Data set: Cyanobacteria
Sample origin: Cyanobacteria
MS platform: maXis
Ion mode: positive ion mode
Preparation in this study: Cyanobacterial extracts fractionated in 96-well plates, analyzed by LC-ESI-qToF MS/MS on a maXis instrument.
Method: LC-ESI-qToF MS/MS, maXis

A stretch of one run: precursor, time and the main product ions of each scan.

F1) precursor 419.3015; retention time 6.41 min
TALL: 416.3539 408.2270 406.3873 386.0418 382.1412 373.1989 357.8271 354.8590 337.9757 337.6502 324.1645 317.7926 313.2004 309.9613 293.1349 243.9474 195.0932 156.0718

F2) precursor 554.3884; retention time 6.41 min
MEDIUM: 541.1484 498.7911 462.8151 457.1720 418.3095 410.2199 403.2758 389.2771 331.2188 313.1863 309.1909 288.9146 287.1345 278.1511 273.1445 272.1192 252.1599 251.1685 243.1119 238.1045 236.0941 226.9458 223.1287
TALL: 552.3534 551.3591 467.8383 449.3247 418.8861 402.1774 344.1960 341.1629 144.0805

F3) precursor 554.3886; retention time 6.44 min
MEDIUM: 551.8407 490.8711 488.9900 478.8065 468.2391 442.8101 438.8482 419.2915 419.1854 415.8914 413.2411 413.0874 404.3160 398.2042 382.8655 381.2549 378.8145 360.9666 356.9018 344.2004 336.1892 283.9263 278.1508 277.1824 234.9367 232.0900 218.9198 186.0979 179.0976 177.1119 165.0773 161.1223 118.9692 102.0669
TALL: 552.3599 551.3534

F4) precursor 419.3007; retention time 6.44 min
TALL: 417.1505 416.2649 408.0987 362.8788 340.1860 335.1900 335.0334 333.1667 311.2559 311.1892 309.9160 309.1701 305.0718 297.1288 293.1355 283.1053 273.1809 242.1232 239.1531 226.9550 160.0907 153.0630 149.0344 144.0377 142.0619

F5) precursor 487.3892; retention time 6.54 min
TALL: 485.3452 485.2845 484.2876 481.9996 467.3910 449.1140 447.1002 442.1903 424.2084 422.8936 422.0591 418.8758 406.1645 389.2317 383.1497 381.8963 376.8529 368.3855 365.1436 364.3436 361.2805 360.8947 360.2158 359.2412 358.2367 353.1217 350.9111 348.6888 330.2381 320.1423 282.8943 277.1724 263.0589 243.1866 204.0621 158.9612

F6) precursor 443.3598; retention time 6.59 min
TALL: 441.3175 441.2579 427.3627 424.7827 422.9634 394.2070 382.9045 369.1386 365.0241 344.0145 288.9229 267.0933 242.9229

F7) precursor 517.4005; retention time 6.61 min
TALL: 515.3373 485.2909 479.8607 474.9510 474.8209 456.3596 443.1319 442.1897 439.1564 438.9229 436.1752 429.1127 421.8871 410.9661 385.1808 363.2615 363.2350 351.0153 347.1257 330.0355 308.2257 307.1295 301.1595 298.9289 294.2059 288.1438 282.9912 277.1888 263.1298 237.1105 231.0388 226.9578 209.0764 140.1421

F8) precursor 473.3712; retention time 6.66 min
TALL: 471.1979 459.1488 454.8346 441.2547 432.2560 432.1609 418.0695 411.2527 395.8483 386.8909 386.2061 379.1978 375.2202 373.7143 352.9047 346.8811 339.9325 337.9466 328.8073 328.1075 317.9133 313.2604 313.2111 308.0371 292.8931 273.1380 270.0188 268.7839 265.0900 256.9007 226.9519 188.1069 141.1287 139.0298 135.0504

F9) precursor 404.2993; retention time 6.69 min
TALL: 402.3889 402.3506 402.2013 401.7105 401.3198 401.2706 379.3566 376.8875 369.8995 367.1333 363.1857 359.2026 359.0291 352.8747 351.3062 330.3898 329.2332 310.1575 307.1051 289.0837 283.2637 280.9024 278.1605 250.7996 243.9412 231.8594 230.1985 226.9518 220.9355 206.9236 123.1185 107.9669

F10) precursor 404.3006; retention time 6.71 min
TALL: 402.3968 402.3568 402.2433 402.0575 401.3088 377.2545 371.1598 367.1027 366.1347 363.0299 360.1876 354.8964 350.3070 345.2284 343.1433 335.0038 330.3825 326.1490 324.9102 323.2119 307.6947 297.0632 292.8895 285.0673 283.2657 255.2348 240.9259 239.1405 236.8959 221.1219 212.8778 202.8979 194.9680 172.0693 152.1408 129.9803

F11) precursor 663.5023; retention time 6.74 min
MEDIUM: 656.3120 655.0925 603.3430 602.4047 583.8551 577.8209 536.8047 486.9055 457.8657 425.0570 424.8947 419.1707 387.1882 380.3573 364.2585 362.9200 356.9102 331.1861 307.2305 272.0468 271.0744 265.1351 242.9381 235.1420 127.0786
TALL: 661.4468 512.8774 476.6786 359.2183 288.9201 286.3154 243.9415 227.9556 226.9507 158.9611 135.0500

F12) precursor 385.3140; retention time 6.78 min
TALL: 383.2770 382.7294 371.2640 371.2219 368.1795 367.1530 366.3068 353.2080 345.2635 343.9703 343.2951 341.9578 337.1644 326.9013 324.9717 324.3191 315.0033 309.9167 308.9499 307.2227 298.9190 289.1721 286.3058 272.9804 270.3135 268.9213 264.0123 263.9541 244.0659 230.1536 205.1184 159.9699 134.9789 132.0628 105.0646

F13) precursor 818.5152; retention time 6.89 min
TALL: 816.5251 816.4590 815.5269 814.4892 775.4851 743.4495 716.4354 705.7306 703.7598 694.3393 678.3395 646.7625 571.7239 538.2408 507.4034 473.8853 435.0085 342.8086 312.0923 288.9268 273.1054 262.1400 255.0223 206.8924 137.0168 128.9524

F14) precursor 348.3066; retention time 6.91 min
TALL: 333.0908 331.1866 309.2029 284.2618 270.1792 266.9177 250.9102 214.1665 207.9328 122.0455 101.0540

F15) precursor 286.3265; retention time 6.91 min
TALL: 284.3346 284.2901 284.2551 268.3014 263.0881 248.2470 220.9358 206.9925 201.9354 198.1380 192.0805 155.0814 122.1026 111.1145

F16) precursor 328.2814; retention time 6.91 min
MEDIUM: 326.2999 326.2681 296.2991 296.2409 295.2760 287.3169 286.3101 285.2811 226.2120 224.1989 220.8470 212.2049 210.1832 190.1627 187.2182 170.1664 133.0825 119.0887 111.0830 105.0666
TALL: 294.2773

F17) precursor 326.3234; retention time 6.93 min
MEDIUM: 297.1701 296.2826 293.2240 286.3463 286.3126 277.1760 268.2527 247.8898 245.8914 227.1981 212.1957 210.1891 209.1055 208.1741 202.1703 198.1746 184.1766 182.9080 182.1494 165.1592 139.1474
TALL: 295.2804 294.2774

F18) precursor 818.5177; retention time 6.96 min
TALL: 816.5115 816.0353 767.3870 762.4521 761.4507 760.9938 754.4742 745.7689 732.3450 730.6924 715.4515 715.3547 713.4236 712.7752 694.3473 648.3582 647.3855 643.6688 628.8640 547.9722 539.2684 494.5649 466.2778 433.2463 408.2084 391.2054 390.1994 303.2325 290.1749 287.1789 226.9463 202.0770 156.0770 140.9564 135.1062 132.9908

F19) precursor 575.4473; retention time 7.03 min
TALL: 573.3445 573.3094 572.4948 540.2880 504.3946 501.2972 450.4522 444.8474 356.9094 321.1760 312.2610 310.1859 277.0996 214.9098 177.1293

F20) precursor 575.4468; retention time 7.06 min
TALL: 573.3926 555.2606 550.8452 548.8151 538.9009 533.3065 509.7681 500.8360 484.8265 483.8454 478.8500 472.1923 470.9475 461.3052 428.9398 426.0757 425.9688 420.8987 358.1436 357.9102 309.2121 307.2274 304.1478 289.1753 288.9175 285.1382 236.9268 226.9446 216.1223 193.0443 177.0392 149.0197 135.0782 134.9973

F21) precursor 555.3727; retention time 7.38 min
TALL: 553.3645 552.3584 552.2243 524.3043 511.9952 491.5417 486.8842 472.1493 471.8120 461.1131 460.8011 444.8517 438.8274 422.7178 419.2426 418.9941 418.8842 418.7294 414.2168 397.2292 393.0579 378.1989 377.1932 362.2511 354.8952 352.8918 293.2025 285.9119 252.1507 243.7861 223.1274 209.0853 196.0648 187.0522 186.0871 174.0280

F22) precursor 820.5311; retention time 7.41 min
TALL: 818.5948 818.5505 816.5119 797.9533 765.8871 765.4961 720.4435 718.4449 717.4420 694.3340 678.3469 669.2968 637.3314 575.3295 568.2737 538.2657 483.8585 471.8248 459.4135 453.2667 424.9302 406.1910 391.1945 390.1917 321.2651 292.1817 291.7430 233.9645 227.1289 226.9476 174.9349 165.1131 135.0019

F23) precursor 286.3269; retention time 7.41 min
TALL: 284.3276 268.3046 246.9378 242.1634 220.9315 219.8602 208.1222 207.1713 197.0273 195.1711 144.1380 143.1028 127.0406

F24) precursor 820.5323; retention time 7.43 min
TALL: 818.5757 817.9252 816.4330 775.7402 775.3799 750.2297 745.7740 745.4437 733.3416 717.4397 701.3701 697.7326 695.3489 694.3303 679.3497 659.3737 623.8130 538.2640 506.2696 498.8897 392.1945 390.2262 390.1949 383.2047 374.2369 357.2932 311.2631 308.8975 304.3564 259.1036 245.1835 226.9542 201.1020 174.0858 158.9621 134.1017

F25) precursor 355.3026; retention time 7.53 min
TALL: 353.3129 353.2579 353.1585 353.0082 342.7645 342.6982 339.8707 339.3499 335.0701 331.3048 326.3691 315.8553 315.1589 314.2939 310.3404 294.8827 289.2569 288.9234 287.1788 279.2076 277.0700 245.0869 240.8862 226.9492 220.9313 216.1372 211.0614 210.0737 197.1198 193.1220 187.0550 158.9621 135.0067 123.1165 102.0851 100.0781

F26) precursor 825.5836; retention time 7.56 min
TALL: 823.4865 821.4847 805.5616 770.4163 766.9454 765.8214 757.4724 715.7747 708.7685 669.2971 665.3331 653.3896 625.0362 602.8063 575.7999 570.2969 569.2850 566.9036 498.3295 498.2895 488.7789 435.1412 392.1588 389.1534 362.9130 350.2405 323.2017 321.1939 301.2012 294.9304 265.9529 251.1688 235.1259 228.9473 226.9474 158.9632

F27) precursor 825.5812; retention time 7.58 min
TALL: 823.5165 821.4543 779.3023 778.7635 757.4117 754.0195 707.7988 706.7561 648.9099 595.0614 588.7424 569.2869 561.9244 558.8336 498.3051 497.3016 468.3036 465.2206 434.3567 417.1627 391.2920 352.2209 351.2057 350.8775 314.2864 313.2682 273.1743 265.9625 242.9228 242.0024 227.9515 226.9473 221.9605 210.1167 205.1040 158.9619

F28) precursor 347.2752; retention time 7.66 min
TALL: 345.2385 345.1475 338.1335 326.8689 326.1891 324.8426 312.1485 309.3173 309.0443 307.0287 303.1923 286.1677 285.2022 285.1736 282.9045 267.2202 267.1649 265.0027 211.0931 201.0766 143.0362

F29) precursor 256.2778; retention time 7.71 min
TALL: 251.0554 237.1875 232.0538 231.0526 224.1097 220.2620 217.9611 217.0071 214.9976 214.9222 213.1049 213.0758 208.9502 189.1612 184.9801 179.9619 174.0780 166.1994 165.1593 165.1388 158.9697 151.1118 148.9786 142.1213 125.0921 123.0790 107.0838 102.0932 101.9464 83.9040 81.1145 52.0727 47.9191

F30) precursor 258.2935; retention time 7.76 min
MEDIUM: 256.3015 256.1298 250.1576 247.1635 239.1381 233.0221 227.8527 219.1440 210.9170 208.1799 200.9272 189.1720 188.9812 181.0957 179.9619 166.9238 165.1670 164.0231 163.8014 150.1324 135.1085 133.0987 131.0017 129.8717 126.9690 111.0811
TALL: 256.2650

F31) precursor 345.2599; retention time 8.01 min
TALL: 343.6784 343.2278 343.1273 330.1765 328.0318 327.1975 316.9240 302.1240 292.2292 287.1480 274.9303 269.0222 264.9442 260.9841 238.8761 230.9633 204.9985 159.0824 151.1116

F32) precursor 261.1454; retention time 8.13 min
TALL: 259.2831 259.1644 259.1227 258.2733 243.1339 237.9083 216.0522 209.9668 183.9511 182.1147 176.9308 175.9605 158.0174

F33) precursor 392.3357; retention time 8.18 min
TALL: 390.2155 389.2946 386.9773 373.2376 371.8508 369.3948 363.9031 362.1739 353.2939 350.9037 349.1834 341.0676 331.1286 317.8780 315.2187 313.8844 308.2295 288.9892 287.8434 285.2357 265.0707 238.9039 237.0555 225.1775 195.1156 167.0316 149.0238 139.9608 113.1313 93.0672

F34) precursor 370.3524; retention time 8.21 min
MEDIUM: 368.4187 368.1034 366.8177 354.3138 353.3303 340.3149 339.3100 338.3626 332.7390 325.2160 320.2853 302.8722 299.3564 281.1800 279.2776 265.2979 238.0743 234.1201 221.8719 220.1114 214.9130 192.1359 168.1036 149.1269 138.0906 135.1108 128.0680 98.9365 95.0847 80.9067
TALL: 352.3185 338.3029 106.0859

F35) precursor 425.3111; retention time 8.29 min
TALL: 423.7910 423.3568 423.2811 423.1111 422.1864 397.7361 397.3472 386.2068 385.1671 382.1975 361.7956 357.1542 350.8803 349.2638 344.0849 343.2253 315.1483 307.8316 297.0673 295.1973 294.0993 293.1931 291.2948 288.9237 276.9442 263.1174 260.9106 240.2504 226.9451 223.1157 220.9354 214.1550 207.0242 158.9571 152.0504 125.1321

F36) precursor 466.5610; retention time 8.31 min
TALL: 464.5024 464.4437 464.2593 464.2036 463.2777 419.2749 414.2813 403.1920 397.7474 393.2826 390.7015 386.7187 381.7718 380.9361 362.1093 351.8550 351.1384 333.9411 332.9598 326.9153 311.1960 298.1621 268.1122 265.9656 264.9279 262.9168 260.8876 252.0683 194.9292 189.8662 184.1075 157.9072 150.1248 141.0081 129.9872 99.0314

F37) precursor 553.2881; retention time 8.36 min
TALL: 551.3469 539.1959 537.3442 536.5049 532.0242 521.8088 495.1967 484.9266 475.3758 467.8594 460.6764 455.3138 419.1778 418.8799 413.1757 398.2036 397.9891 397.2271 378.8797 377.2157 371.9308 358.9119 356.3901 354.2254 327.1936 308.8372 294.1032 271.1971 263.1231 248.0804 246.0813 226.9483 220.9324 199.1504 158.9617 117.0900

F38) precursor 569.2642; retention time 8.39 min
TALL: 567.3885 567.3517 567.3158 566.1992 566.0034 520.7100 513.0494 487.3365 478.9066 469.1051 445.8134 435.8804 430.9414 430.9045 425.8334 416.7319 397.7754 363.9297 362.9339 326.1135 316.6762 314.8265 313.3028 307.2309 294.9402 288.9102 281.9377 280.8994 247.0880 235.0923 226.9482 158.9600

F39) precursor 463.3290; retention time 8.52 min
TALL: 461.2499 461.0875 460.0673 401.6991 373.0570 363.8881 363.1747 307.1508 307.1264 270.3167 267.8225 218.0609 202.0910

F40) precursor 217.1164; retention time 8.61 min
TALL: 215.1217 215.0846 199.0354 195.0821 194.1492 180.9534 178.9457 176.1082 175.1165 173.1174 162.9743 157.9522 155.1110 148.9347 140.9349 134.9533 134.9371 121.0251 61.9458 51.0124
